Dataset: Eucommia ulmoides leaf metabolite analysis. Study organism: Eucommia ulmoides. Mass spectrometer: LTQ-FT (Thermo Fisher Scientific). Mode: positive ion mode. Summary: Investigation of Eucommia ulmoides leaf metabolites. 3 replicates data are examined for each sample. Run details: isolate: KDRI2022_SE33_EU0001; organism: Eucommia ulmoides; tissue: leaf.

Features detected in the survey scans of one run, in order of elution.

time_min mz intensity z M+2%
30.08 339.589 1.5e4 - -
30.12 527.247 7.0e4 1 -
30.12 956.378 4.8e4 1 -
30.12 308.002 3.2e4 - -
30.12 961.333 2.7e4 1 -
30.12 522.273 1.5e4 - -
30.19 497.200 3.7e4 1 -
30.19 811.920 1.5e4 - -
30.22 492.244 6.7e4 1 -
30.22 475.218 3.1e4 - -
30.22 341.571 2.7e4 - -
30.22 457.207 1.5e4 - -
30.25 705.230 4.2e4 1 -
30.25 523.275 3.5e4 1 -
30.25 705.116 2.9e4 1 -
30.25 705.095 2.8e4 1 -
30.25 633.132 2.7e4 - -
30.25 316.571 1.4e4 - -
30.25 341.569 1.4e4 2 -
30.27 235.181 7.5e4 1 -
30.27 551.104 4.3e4 1 -
30.27 666.127 3.4e4 2 -
30.27 830.355 2.5e4 - -
30.27 971.206 1.6e4 2 -
30.27 1365.285 1.5e4 - -
30.30 341.565 3.9e4 2 -
30.30 341.577 1.3e4 2 -
30.33 1243.299 6.0e4 1 23
30.33 683.163 5.8e4 1 109
30.33 1221.317 5.7e4 1 30
30.33 1293.300 5.0e4 1 -
30.33 630.135 4.7e4 2 -
30.33 1315.283 4.2e4 1 26
30.33 305.574 4.0e4 2 -
30.33 633.116 3.4e4 - -
30.33 341.574 3.3e4 2 -
30.33 303.050 2.7e4 - -
30.33 465.103 1.9e4 - -
30.33 305.571 1.4e4 - -
30.35 305.581 7.3e4 2 -
30.35 786.247 6.8e4 1 -
30.35 571.145 6.2e4 1 -
30.35 380.032 5.6e4 - -
30.35 851.224 4.9e4 1 -
30.35 304.133 4.7e4 1 -
30.35 829.242 3.5e4 - -
30.35 345.571 3.1e4 - -
30.35 305.584 3.0e4 2 -
30.35 611.184 2.3e4 1 -
30.35 683.092 2.2e4 1 -
30.35 381.563 1.9e4 - -
30.35 611.117 1.7e4 - -
30.35 305.569 1.6e4 - -
30.35 341.559 1.6e4 - -
30.35 1379.375 1.5e4 1 -
30.38 791.202 5.1e4 1 -
30.38 769.180 2.1e4 1 -
30.38 769.205 2.0e4 1 -
30.38 709.165 1.6e4 - -
30.38 846.251 1.6e4 - -
30.38 633.133 1.5e4 - -
30.38 311.995 1.4e4 - -
30.38 791.160 1.4e4 - -
30.38 846.219 1.3e4 - -
30.41 786.232 1.3e4 - -
30.44 411.199 2.8e4 - -
30.44 406.244 2.6e4 1 -
30.47 389.217 1.7e4 - -
30.47 524.288 1.6e4 1 -
30.47 412.218 1.4e4 - -
30.51 1141.362 2.0e4 - -
30.55 395.191 4.1e4 - -
30.55 417.173 2.8e4 - -
30.58 494.260 4.1e4 - -
30.58 499.215 3.0e4 - -
30.58 829.335 2.7e4 1 -
30.58 702.261 2.5e4 - -
30.58 707.216 2.4e4 - -
30.58 829.307 2.2e4 1 -
30.58 311.995 1.4e4 - -
30.58 469.265 1.4e4 - -
30.61 503.182 6.6e4 1 -
30.61 380.032 6.1e4 1 -
30.61 379.039 3.0e4 - -
30.61 412.218 2.9e4 - -
30.61 503.174 2.9e4 - -
30.61 667.224 1.9e4 - -
30.61 538.209 1.8e4 - -
30.61 543.164 1.6e4 - -
30.61 540.244 1.3e4 - -
30.65 308.001 5.9e4 - -
30.65 395.191 5.8e4 1 -
30.65 729.277 4.5e4 1 -
30.65 931.322 4.2e4 1 -
30.65 986.388 4.2e4 1 -
30.65 829.196 4.1e4 1 -
30.65 1029.247 3.8e4 1 -
30.65 926.367 3.8e4 1 -
30.65 991.343 3.1e4 1 -
30.65 454.611 3.1e4 - -
